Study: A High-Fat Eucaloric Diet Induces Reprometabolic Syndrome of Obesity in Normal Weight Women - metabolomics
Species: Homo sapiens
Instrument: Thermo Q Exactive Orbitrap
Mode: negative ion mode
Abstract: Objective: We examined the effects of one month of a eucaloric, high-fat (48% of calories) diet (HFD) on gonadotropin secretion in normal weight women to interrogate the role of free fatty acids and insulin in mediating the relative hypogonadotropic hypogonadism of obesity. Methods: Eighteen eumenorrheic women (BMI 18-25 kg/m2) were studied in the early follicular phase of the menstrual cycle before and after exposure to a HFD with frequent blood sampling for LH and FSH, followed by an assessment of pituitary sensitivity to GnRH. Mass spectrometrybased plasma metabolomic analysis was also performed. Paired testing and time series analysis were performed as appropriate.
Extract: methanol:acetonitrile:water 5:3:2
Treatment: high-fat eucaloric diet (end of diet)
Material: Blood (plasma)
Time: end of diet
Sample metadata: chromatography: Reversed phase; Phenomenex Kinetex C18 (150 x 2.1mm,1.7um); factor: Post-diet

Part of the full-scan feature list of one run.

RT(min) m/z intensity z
3.61 162.041 3.1e5 -
3.61 106.003 2.9e5 -
3.61 121.014 2.8e5 -
3.61 167.020 1.8e5 -
3.61 189.041 1.6e5 -
3.61 148.025 1.6e5 -
3.61 96.019 1.6e5 -
3.61 109.998 1.6e5 -
3.61 126.030 1.5e5 -
3.61 79.016 1.1e5 -
3.61 147.074 9.2e4 -
3.61 176.020 7.6e4 -
3.61 187.025 6.5e4 -
3.62 190.036 2.6e5 -
3.62 149.035 8.6e4 -
3.62 199.037 8.4e4 -
3.63 182.950 1.7e5 -
3.64 98.035 3.5e5 -
3.64 158.054 3.2e5 -
3.64 79.029 2.9e5 -
3.64 108.032 2.3e5 -
3.64 93.027 2.0e5 -
3.64 156.944 1.8e5 -
3.64 93.019 1.6e5 -
3.64 124.998 1.3e5 -
3.64 205.966 1.3e5 -
3.64 139.014 1.2e5 -
3.64 100.022 9.3e4 -
3.64 139.061 8.4e4 -
3.64 76.986 7.3e4 -
3.64 192.088 7.1e4 -
3.64 344.138 8.2e4 -
3.65 160.025 1.8e5 -
3.65 166.025 8.1e4 -
3.65 92.013 6.9e4 -
3.65 123.019 3.7e5 -
3.65 165.041 2.9e5 -
3.65 213.053 2.6e5 -
3.65 151.025 2.6e5 -
3.65 148.014 2.5e5 -
3.65 171.030 2.4e5 -
3.65 175.025 2.3e5 -
3.65 185.046 2.3e5 -
3.65 135.019 2.3e5 -
3.65 114.008 2.2e5 -
3.65 198.042 2.1e5 -
3.65 119.048 1.9e5 -
3.65 161.009 1.9e5 -
3.65 149.009 1.8e5 -
3.65 202.036 1.7e5 -
3.65 145.038 1.7e5 -
3.65 204.052 1.6e5 -
3.65 127.014 1.5e5 -
3.65 171.041 1.4e5 -
3.65 187.037 1.4e5 -
3.65 199.037 1.3e5 -
3.65 201.052 1.3e5 -
3.65 141.029 1.2e5 -
3.65 146.022 1.2e5 -
3.65 229.048 1.1e5 -
3.65 121.022 1.0e5 -
3.65 179.020 1.0e5 -
3.65 158.010 9.4e4 -
3.65 266.080 7.9e4 -
3.65 129.032 7.4e4 -
3.65 248.069 6.6e4 -
3.66 121.027 3.7e5 -
3.66 185.057 3.1e5 -
3.66 140.939 1.2e5 -
3.66 259.095 8.6e4 -
3.66 172.026 2.9e5 -
3.66 144.043 2.7e5 -
3.66 107.011 2.6e5 -
3.66 80.000 2.6e5 -
3.66 142.015 2.5e5 -
3.66 130.027 2.4e5 -
3.66 144.030 2.1e5 -
3.66 82.016 2.1e5 -
3.66 132.030 1.9e5 -
3.66 98.011 1.8e5 -
3.66 103.016 1.8e5 -
3.66 195.042 1.8e5 -
3.66 167.035 1.8e5 -
3.66 183.042 1.7e5 -
3.66 225.053 1.4e5 -
3.66 236.069 1.4e5 -
3.66 221.058 1.2e5 -
3.66 91.012 1.2e5 -
3.66 320.138 9.9e4 -
3.66 160.038 9.7e4 -
3.66 236.094 9.4e4 -
3.66 174.030 9.0e4 -
3.66 112.003 7.3e4 -
3.67 213.097 6.4e4 -
3.68 212.077 9.1e4 -
3.68 180.041 9.3e4 -
3.68 197.066 7.3e4 -
3.69 116.961 9.0e4 -
3.69 207.088 7.2e4 -
3.69 189.052 7.1e4 -
3.69 83.026 6.9e4 -
3.70 154.025 1.2e5 -
3.70 152.009 1.1e5 -
3.70 112.014 9.0e4 -
3.70 152.082 7.4e4 -
3.70 200.077 7.1e4 -
3.71 215.093 1.2e5 -
3.71 190.109 9.2e4 -
3.71 129.019 5.5e4 -
3.71 163.098 8.3e4 -
3.72 153.029 8.2e4 -
3.72 109.022 7.6e4 -
3.72 149.035 6.7e4 -
3.72 246.100 6.6e4 -
3.72 132.922 1.7e5 -
3.72 106.028 1.4e5 -
3.72 201.957 1.1e5 -
3.72 174.933 8.4e4 -
3.73 106.045 2.3e5 -
3.73 593.373 1.0e5 -
3.73 92.013 8.3e4 -
3.73 160.087 8.2e4 -
3.73 167.057 6.6e4 -
3.73 142.943 5.9e4 -
3.73 297.153 6.1e4 -
3.73 139.061 5.4e4 -
3.74 100.925 6.9e4 -
3.74 885.550 3.1e5 1
3.74 178.066 1.1e5 -
3.74 185.074 8.2e4 -
3.74 611.384 7.8e4 -
3.74 467.287 7.7e4 -
3.74 113.071 7.5e4 -
3.74 453.271 7.2e4 -
3.75 288.073 2.0e5 -
3.75 194.049 1.7e5 -
3.75 87.839 1.0e5 -
3.75 151.070 7.2e4 -
3.76 890.465 1.4e5 -
3.76 214.859 6.6e4 -
3.76 161.913 6.5e4 -
3.77 716.524 2.9e5 1
3.77 816.578 2.4e5 1
3.77 700.529 2.4e5 1
3.77 87.839 1.5e5 -
3.77 776.561 1.4e5 1
3.77 818.592 1.3e5 1
3.77 595.495 1.2e5 -
3.77 762.508 1.1e5 -
3.77 87.951 7.5e4 -
3.77 714.509 6.9e4 -
3.77 698.514 6.8e4 -
3.77 238.913 6.7e4 -
3.77 788.524 6.4e4 -
3.77 83.171 6.2e4 -
3.77 92.726 5.7e4 -
3.77 80.729 5.2e4 -
3.77 82.947 4.7e4 -
3.77 598.371 4.3e4 -
3.77 183.934 4.1e4 -
3.77 201.906 7.8e4 -
3.77 253.217 5.3e4 -
3.78 256.846 2.6e5 -
3.78 792.578 2.1e5 1
3.78 351.203 1.9e5 -
3.78 164.034 8.7e4 -
3.78 174.886 8.4e4 -
3.78 257.846 7.6e4 -
3.78 864.576 5.4e4 -
3.78 84.949 4.8e4 -
3.78 411.170 3.8e4 -
3.78 285.083 3.7e5 -
3.78 804.576 1.9e5 1
3.78 828.577 1.2e5 1
3.78 858.526 9.5e4 1
3.78 857.676 7.3e4 -
3.78 105.018 7.0e4 -
3.78 207.105 6.6e4 -
3.78 185.915 5.8e4 -
3.79 180.972 3.8e5 -
3.79 248.960 3.0e5 -
3.79 173.056 2.7e5 -
3.79 128.958 2.5e5 -
3.79 101.932 2.4e5 -
3.79 524.279 1.9e5 -
3.79 145.922 1.6e5 -
3.79 316.948 1.2e5 -
3.79 154.995 9.7e4 -
3.79 102.018 8.9e4 -
3.79 252.903 8.6e4 -
3.79 850.560 8.2e4 -
3.79 129.975 8.0e4 -
3.79 832.513 7.0e4 1
3.79 274.886 6.0e4 -
3.79 146.965 4.5e4 -
3.79 266.919 3.7e4 -
3.79 564.331 2.8e5 1
3.79 747.567 2.6e5 1
3.79 134.046 2.5e5 -
3.79 262.976 2.3e5 -
